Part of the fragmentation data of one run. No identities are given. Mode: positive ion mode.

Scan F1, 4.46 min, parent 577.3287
577.335; 100 / 575.322; 35 / 559.320; 29 / 561.339; 27
463.261; 22 / 191.101; 22 / 323.181; 21 / 393.222; 20
159.114; 17 / 321.168; 16 / 249.114; 16 / 519.302; 14
521.302; 14 / 379.205; 14 / 439.263; 13 / 562.316; 13
167.071; 13 / 361.194; 12 / 119.084; 12 / 307.183; 12
165.091; 11 / 375.178; 11

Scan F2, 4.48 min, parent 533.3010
533.305; 100 / 531.284; 24 / 335.179; 19 / 519.301; 15
379.207; 13 / 191.105; 12 / 347.186; 12 / 183.118; 11
517.293; 11 / 149.099; 11 / 161.061; 11 / 220.129; 11
151.079; 11 / 477.261; 11 / 531.332; 11 / 121.102; 11
343.189; 11 / 263.167; 11 / 335.207; 10 / 457.243; 10
515.286; 10 / 267.155; 10

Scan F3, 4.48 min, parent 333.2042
333.202; 100 / 331.152; 47 / 331.188; 34 / 203.106; 22
295.223; 17 / 132.056; 16 / 275.163; 15 / 125.065; 13
167.072; 12 / 165.112; 12 / 216.106; 12 / 225.143; 12
106.079; 12 / 112.994; 12 / 161.138; 12 / 203.059; 12
209.125; 12 / 119.087; 11 / 172.039; 11 / 192.859; 11
201.135; 11 / 205.087; 11

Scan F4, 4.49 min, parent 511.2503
511.249; 100 / 509.290; 17 / 107.083; 16 / 121.104; 14
95.051; 11 / 105.069; 11 / 149.095; 11 / 323.144; 10
158.110; 10 / 509.227; 10 / 165.105; 10 / 245.143; 10
117.070; 10 / 137.098; 10 / 267.157; 9 / 173.093; 9
478.262; 9 / 121.927; 9 / 161.099; 9 / 145.100; 8
165.057; 8 / 267.125; 8

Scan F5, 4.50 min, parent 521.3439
521.338; 100 / 519.294; 85 / 249.145; 12 / 518.299; 12
363.218; 10 / 503.323; 10 / 501.277; 9 / 259.159; 9
121.100; 9 / 187.110; 9 / 149.097; 9 / 167.079; 8
403.209; 8 / 233.119; 8 / 303.160; 8 / 137.096; 8
109.103; 8 / 350.213; 8 / 127.113; 8 / 259.100; 7
405.212; 7 / 125.096; 7

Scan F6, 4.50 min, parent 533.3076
533.300; 100 / 531.297; 33 / 477.284; 32 / 377.202; 28
517.310; 25 / 335.179; 22 / 125.095; 20 / 191.103; 19
317.143; 18 / 417.210; 17 / 205.121; 17 / 333.207; 16
475.278; 16 / 249.144; 15 / 333.165; 15 / 363.210; 15
165.093; 14 / 419.258; 14 / 337.178; 14 / 131.097; 14
181.084; 14 / 193.125; 14

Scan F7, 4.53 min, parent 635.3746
635.373; 100 / 633.361; 76 / 617.361; 26 / 349.191; 20
249.146; 18 / 393.223; 18 / 351.180; 17 / 207.107; 17
137.095; 16 / 335.192; 16 / 347.180; 16 / 165.091; 16
615.345; 15 / 163.070; 15 / 295.147; 15 / 632.369; 14
141.089; 14 / 197.118; 14 / 265.111; 14 / 420.251; 14
125.094; 14 / 310.175; 14

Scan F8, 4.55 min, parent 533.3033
533.304; 100 / 319.152; 36 / 531.282; 36 / 517.308; 32
305.177; 27 / 379.202; 26 / 333.204; 25 / 321.170; 24
187.112; 22 / 515.299; 22 / 145.103; 21 / 163.075; 20
161.095; 19 / 135.116; 19 / 419.214; 19 / 133.102; 18
137.088; 18 / 121.062; 17 / 153.096; 17 / 191.107; 17
226.111; 17 / 249.159; 17

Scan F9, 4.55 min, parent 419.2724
417.224; 100 / 361.230; 74 / 167.068; 68 / 133.099; 68
167.089; 65 / 227.123; 61 / 191.063; 60 / 147.113; 57
215.142; 56 / 279.160; 49 / 401.226; 48 / 141.079; 44
145.057; 44 / 193.130; 44 / 339.138; 42 / 123.077; 42
174.108; 42 / 181.054; 42 / 401.306; 42 / 155.113; 41
245.000; 41 / 109.068; 40

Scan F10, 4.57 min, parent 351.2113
351.216; 100 / 349.195; 46 / 291.162; 22 / 185.089; 21
159.128; 17 / 93.081; 17 / 305.166; 16 / 147.094; 15
201.044; 15 / 191.115; 14 / 181.048; 14 / 167.081; 13
285.087; 13 / 107.083; 13 / 199.111; 13 / 91.051; 12
155.071; 12 / 172.084; 12 / 304.771; 12 / 211.142; 12
244.155; 12 / 101.942; 12

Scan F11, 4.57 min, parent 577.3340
577.339; 100 / 575.321; 66 / 559.325; 30 / 419.238; 30
351.215; 26 / 363.212; 26 / 437.250; 24 / 351.184; 23
464.270; 22 / 249.140; 20 / 307.194; 19 / 393.208; 19
557.313; 19 / 561.341; 19 / 307.154; 18 / 221.115; 18
177.091; 18 / 519.275; 18 / 279.160; 17 / 277.106; 17
403.213; 16 / 461.251; 16

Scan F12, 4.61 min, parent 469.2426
469.238; 100 / 105.070; 19 / 466.283; 17 / 467.255; 16
119.084; 15 / 146.103; 15 / 97.099; 15 / 157.101; 15
128.062; 14 / 147.079; 13 / 134.106; 13 / 185.119; 13
135.080; 12 / 121.103; 12 / 267.124; 12 / 109.101; 12
247.124; 12 / 261.102; 12 / 415.210; 12 / 453.341; 12
165.092; 11 / 97.065; 11

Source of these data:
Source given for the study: Homo sapiens
Instrument: maXis
Study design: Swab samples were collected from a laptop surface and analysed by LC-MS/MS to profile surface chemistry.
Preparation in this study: Swabs of laptop surface extracted and analysed by LC-MS/MS on a Bruker maXis instrument.
Sample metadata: material: laptop surface swab; reinjection: yes; setting: laptop surface
Dataset: laptop v3
